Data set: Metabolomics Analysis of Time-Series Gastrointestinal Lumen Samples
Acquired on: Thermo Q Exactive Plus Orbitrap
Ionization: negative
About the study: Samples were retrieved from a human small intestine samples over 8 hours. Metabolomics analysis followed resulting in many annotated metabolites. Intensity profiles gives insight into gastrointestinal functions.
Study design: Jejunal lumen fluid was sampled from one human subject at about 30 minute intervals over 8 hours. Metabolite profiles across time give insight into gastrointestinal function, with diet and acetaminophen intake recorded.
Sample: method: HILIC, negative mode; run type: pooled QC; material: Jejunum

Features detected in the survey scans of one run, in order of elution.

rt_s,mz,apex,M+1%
416,209.833,1.9e5,-
416,172.841,1.9e5,-
416,177.912,1.8e5,-
416,223.899,1.7e5,-
416,179.839,1.6e5,-
416,125.872,1.6e5,-
416,174.838,1.5e5,-
416,181.836,1.4e5,-
417,201.801,7.3e5,-
417,193.814,3.4e5,-
417,371.074,1.6e5,-
417,369.177,1.3e5,19
417,405.153,1.2e5,-
417,131.033,9.4e4,-
417,123.900,1.0e5,-
418,299.865,1.3e5,-
418,132.866,6.0e5,-
418,261.891,2.4e5,-
418,263.888,1.7e5,-
418,668.317,1.5e5,44
418,530.278,1.5e5,34
418,297.868,1.5e5,-
419,261.040,3.0e5,13
419,239.058,1.3e5,-
419,439.160,1.1e5,28
419,261.123,6.3e5,14
419,334.116,5.5e5,15
419,100.932,4.3e5,-
419,298.140,3.7e5,12
419,116.927,3.5e5,-
419,342.166,3.0e5,18
419,82.953,2.5e5,-
419,210.125,2.1e5,-
419,232.930,1.5e5,-
419,139.025,1.3e5,-
419,286.114,1.2e5,31
419,269.091,1.1e5,-
419,391.196,9.9e4,-
419,138.018,9.6e4,-
419,226.995,5.6e5,7
419,191.018,2.7e5,7
419,191.055,2.6e5,8
419,173.044,9.9e4,-
419,271.081,9.8e4,15
420,336.169,1.1e5,-
420,100.932,4.1e5,-
420,245.113,1.4e5,14
420,436.161,1.1e5,-
420,92.926,5.6e5,-
420,187.940,4.7e5,-
420,357.213,3.0e5,14
420,393.190,2.0e5,-
420,61.987,1.7e5,-
420,115.919,1.6e5,-
420,309.085,1.2e5,-
420,168.835,1.1e5,-
420,173.003,1.0e5,-
421,172.120,7.0e5,10
421,330.202,6.4e5,15
421,269.054,5.4e5,9
421,366.179,4.2e5,15
421,329.063,3.6e5,14
421,344.218,1.5e5,21
421,278.054,1.2e5,-
421,108.900,3.7e5,-
421,208.933,2.4e5,-
421,110.897,2.2e5,-
421,102.955,1.5e5,-
422,112.984,3.9e5,3
422,118.929,3.2e5,-
422,233.077,2.3e5,-
422,248.032,2.1e5,13
422,172.956,1.3e5,-
422,143.045,1.3e5,-
422,286.852,1.6e5,-
422,370.813,1.1e5,-
422,116.024,9.8e4,-
423,130.956,4.4e5,-
424,75.007,1.3e5,-
425,548.765,3.7e5,10
425,716.688,1.1e5,-
425,380.842,7.3e5,6
425,298.879,2.2e5,-
425,632.726,2.1e5,11
425,466.801,1.6e5,-
425,212.920,2.8e5,-
425,464.803,4.3e5,8
425,550.763,1.6e5,-
425,75.007,1.3e5,-
426,112.984,2.0e5,-
427,214.047,6.2e5,8
427,247.111,2.0e5,10
428,131.089,1.3e5,6
428,299.137,1.2e5,14
428,141.018,3.5e5,-
428,100.932,1.5e5,-
428,198.073,1.0e5,11
428,224.110,1.8e5,7
428,300.192,1.1e5,17
428,140.149,6.9e5,8
428,243.061,2.6e5,10
428,282.155,1.4e5,-
428,286.853,1.3e5,6
428,99.007,1.2e5,-
428,116.024,9.9e4,-
429,75.007,1.5e5,-
429,141.018,6.8e5,7
429,197.065,5.7e5,6
429,283.066,1.9e5,13
429,219.050,1.6e5,10
429,97.028,1.5e5,7
429,605.366,1.3e5,35
429,292.218,9.7e4,-
429,120.926,9.4e4,-
429,99.007,1.4e5,-
429,280.907,1.1e5,-
430,118.929,3.0e5,-
430,327.092,1.2e5,8
431,187.036,5.1e5,6
431,160.060,3.4e5,7
431,100.932,3.2e5,-
431,182.031,9.6e4,-
432,116.927,3.7e5,-
432,129.018,1.6e5,-
433,541.264,1.4e5,31
433,352.103,6.5e5,17
433,100.932,3.6e5,-
433,293.150,9.6e4,18
434,129.018,1.6e5,-
434,75.007,1.6e5,-
435,286.176,1.1e5,15
435,134.864,4.0e5,-
435,102.955,2.6e5,-
435,92.926,1.4e5,-
435,132.866,5.6e5,-
435,170.832,1.3e5,-
436,160.840,3.7e5,4
436,136.862,1.5e5,-
436,116.927,4.6e5,-
436,226.995,2.7e5,8
436,110.023,1.6e5,7
436,82.953,1.2e5,-
436,164.835,1.2e5,-
436,100.932,4.3e5,-
436,327.651,9.7e4,48
436,131.008,9.5e4,-
437,75.007,1.9e5,-
437,87.007,1.4e5,-
438,110.023,9.7e4,-
438,91.002,7.2e5,-
438,227.139,7.1e5,12
438,187.940,5.4e5,2
438,116.927,5.1e5,-
438,367.102,3.3e5,20
438,191.055,3.1e5,7
438,191.018,2.1e5,6
438,129.018,2.0e5,7
438,232.931,1.9e5,18
438,215.055,1.3e5,-
438,254.066,1.2e5,14
438,94.979,1.1e5,-
438,276.017,9.9e4,-
439,331.079,2.0e5,11
439,87.007,1.6e5,-
439,119.033,1.2e5,-
439,131.033,1.0e5,-
439,172.956,7.3e5,-
439,102.955,2.6e5,-
439,130.086,3.8e5,7
439,192.028,1.4e5,-
439,82.953,1.2e5,-
439,104.952,1.0e5,-
439,174.954,9.8e4,-
440,116.927,5.0e5,-
440,218.962,1.7e5,-
440,140.149,1.4e5,-
440,335.052,1.2e5,13
441,210.930,3.3e5,-
441,282.083,1.9e5,13
441,286.911,1.4e5,-
441,257.042,1.2e5,10
441,94.979,1.1e5,-
441,359.074,9.9e4,16
442,183.015,1.1e5,-
442,511.108,1.2e5,27
442,98.970,1.1e5,-
443,328.150,2.4e5,14
443,100.932,4.4e5,-
443,247.111,1.6e5,15
443,394.197,1.3e5,22
443,116.024,1.2e5,-
444,235.108,2.6e5,12
444,268.103,1.5e5,12
444,285.093,1.1e5,-
444,189.039,5.5e5,-
444,279.134,3.5e5,14
444,271.081,1.4e5,14
444,75.007,2.2e5,-
444,190.927,1.5e5,-
445,131.033,1.1e5,-
445,253.118,4.1e5,12
445,84.008,9.6e4,-
445,229.071,1.3e5,13
445,174.954,9.6e4,-
446,91.002,6.6e5,-
446,216.017,1.2e5,-
447,116.927,4.8e5,-
447,61.987,2.8e5,-
447,102.955,3.6e5,-
447,232.924,1.7e5,-
447,104.952,1.2e5,-
448,100.932,4.1e5,-
448,116.927,4.3e5,-
448,102.955,3.6e5,-
448,98.970,1.4e5,-
448,75.007,2.3e5,-
448,87.007,1.5e5,-
449,100.932,4.2e5,-
449,71.012,2.1e5,-
449,119.033,1.5e5,-
449,294.094,1.1e5,23
449,174.954,9.8e4,-
449,113.023,3.0e5,-
449,87.007,1.6e5,-
450,215.139,6.0e5,9
450,273.037,3.4e5,9
450,98.970,1.5e5,-
450,395.202,1.5e5,22
450,82.953,1.3e5,-
450,84.007,1.0e5,-
450,237.061,2.6e5,8
450,131.033,2.3e5,7
450,101.023,2.1e5,-
451,100.932,4.7e5,-
451,71.012,3.9e5,-
452,98.970,1.1e5,-
452,91.002,7.3e5,-
453,119.033,2.9e5,-
453,101.023,2.8e5,-
453,222.996,2.8e5,-
453,333.008,2.0e5,-
453,156.006,1.5e5,-
453,148.042,1.4e5,-
453,112.015,9.6e4,-
453,87.007,2.6e5,-
453,328.106,1.8e5,15
454,143.033,6.7e5,-
454,160.060,2.2e5,-
454,336.156,2.1e5,-
454,156.092,1.4e5,-
454,123.900,1.1e5,-
454,132.866,2.9e5,-
454,75.007,2.5e5,-
454,149.044,2.2e5,-
454,201.039,1.1e5,-
454,215.054,1.1e5,-
455,101.023,6.3e5,-
455,100.932,5.2e5,-
455,265.118,1.3e5,16
455,235.108,3.9e5,11
455,415.171,2.6e5,16
455,133.049,2.6e5,-
456,174.955,1.2e5,-
457,215.044,1.2e5,-
457,131.033,7.1e5,-
457,328.187,9.5e4,-
458,133.049,3.0e5,-
458,91.002,6.9e5,-
458,264.072,2.1e5,-
458,231.098,2.5e5,6
459,75.007,2.7e5,-
459,349.016,2.5e5,13
459,413.129,2.1e5,-
459,242.051,1.9e5,-
459,370.998,1.0e5,-
459,61.987,3.6e5,-
459,84.007,1.5e5,-
459,179.010,1.2e5,-
459,83.012,1.1e5,-
459,89.007,9.8e4,-
459,270.090,1.1e5,-
460,221.092,2.2e5,-
460,401.155,1.6e5,-
460,116.024,1.5e5,-
460,179.062,1.0e5,-
461,149.044,6.5e5,7
461,87.007,6.4e5,-
461,179.064,1.3e5,-
462,95.012,2.7e5,-
462,179.045,1.1e5,-
462,85.028,5.6e5,-
462,367.104,4.7e5,14
462,133.049,3.7e5,-
462,90.026,3.5e5,14
462,291.041,2.8e5,14
462,265.118,2.8e5,13
462,359.029,1.8e5,15
462,393.187,1.5e5,21
462,337.047,1.3e5,-
462,73.028,1.2e5,-
462,215.090,1.1e5,-
462,366.108,1.0e5,-
462,427.015,9.7e4,-
462,100.932,6.8e5,-
462,61.987,3.1e5,-
462,125.023,2.2e5,13
462,82.953,1.6e5,-
462,449.122,1.2e5,26
463,91.002,7.3e5,-
463,149.044,6.6e5,-
463,144.037,1.5e5,-
463,221.065,1.3e5,-
463,213.123,1.3e5,-
464,133.049,3.9e5,-
464,222.097,2.4e5,-
464,181.059,2.2e5,-
464,162.047,2.1e5,-
464,114.026,2.0e5,14
464,221.092,1.5e5,-
464,89.039,1.0e5,-
464,272.161,9.9e4,11
465,149.044,5.5e5,-
465,75.007,3.4e5,-
465,313.113,1.1e5,-
465,175.023,1.8e5,-
465,336.155,9.5e4,-
465,144.922,2.3e5,-
465,156.051,1.8e5,-
466,75.007,3.6e5,-
466,201.123,3.6e5,10
466,381.187,2.5e5,21
466,115.919,2.3e5,-
466,116.927,2.1e5,-
466,255.071,1.1e5,-
466,96.019,1.1e5,-
466,101.932,1.1e5,-
466,411.197,1.0e5,14
466,231.134,2.0e5,11
466,360.129,1.5e5,-
467,90.026,2.9e5,-
467,248.053,1.8e5,-
467,316.040,1.2e5,-
467,113.987,2.4e5,-
469,71.012,5.7e5,-
469,91.002,7.4e5,-
469,181.027,1.4e5,-
469,114.988,3.0e5,-
470,758.865,1.0e5,-
470,826.853,1.2e5,-
471,71.012,5.4e5,-
472,187.107,4.0e5,-
472,128.034,2.4e5,-
472,792.859,1.8e5,-
472,84.989,1.2e5,-
472,255.096,1.2e5,-
472,860.846,1.0e5,-
473,244.129,1.7e5,-
474,589.900,9.6e4,-
475,217.118,3.6e5,9
475,133.065,1.2e5,-
475,180.058,4.1e5,-
475,724.871,3.6e5,-
475,100.932,3.2e5,-
475,116.070,2.2e5,-
475,253.092,1.4e5,-
476,656.884,4.3e5,16
476,124.120,4.1e5,-
476,299.097,3.5e5,15
476,192.108,1.8e5,-
476,180.065,1.5e5,-
476,163.060,1.2e5,-
476,453.925,1.1e5,-
476,184.058,1.1e5,-
477,133.049,9.7e4,-
478,257.077,4.2e5,11
478,113.007,1.1e5,-
479,259.129,4.3e5,13
479,260.023,1.6e5,9
479,101.023,4.5e5,-
479,132.866,1.6e5,-
479,455.139,1.5e5,20
480,239.076,3.2e5,9
480,332.182,2.9e5,15
480,87.007,2.6e5,5
480,131.033,2.2e5,-
480,293.113,2.1e5,16
480,251.103,1.9e5,10
480,144.922,1.3e5,-
480,313.113,1.1e5,17
480,269.087,2.4e5,9
480,75.007,2.1e5,-
480,61.987,1.8e5,-
480,102.955,1.7e5,-
480,255.071,1.1e5,-
481,100.932,4.8e5,-
481,211.108,2.3e5,13
481,87.007,2.2e5,-
481,397.182,1.5e5,16
481,187.107,9.5e4,-
481,285.106,2.0e5,11
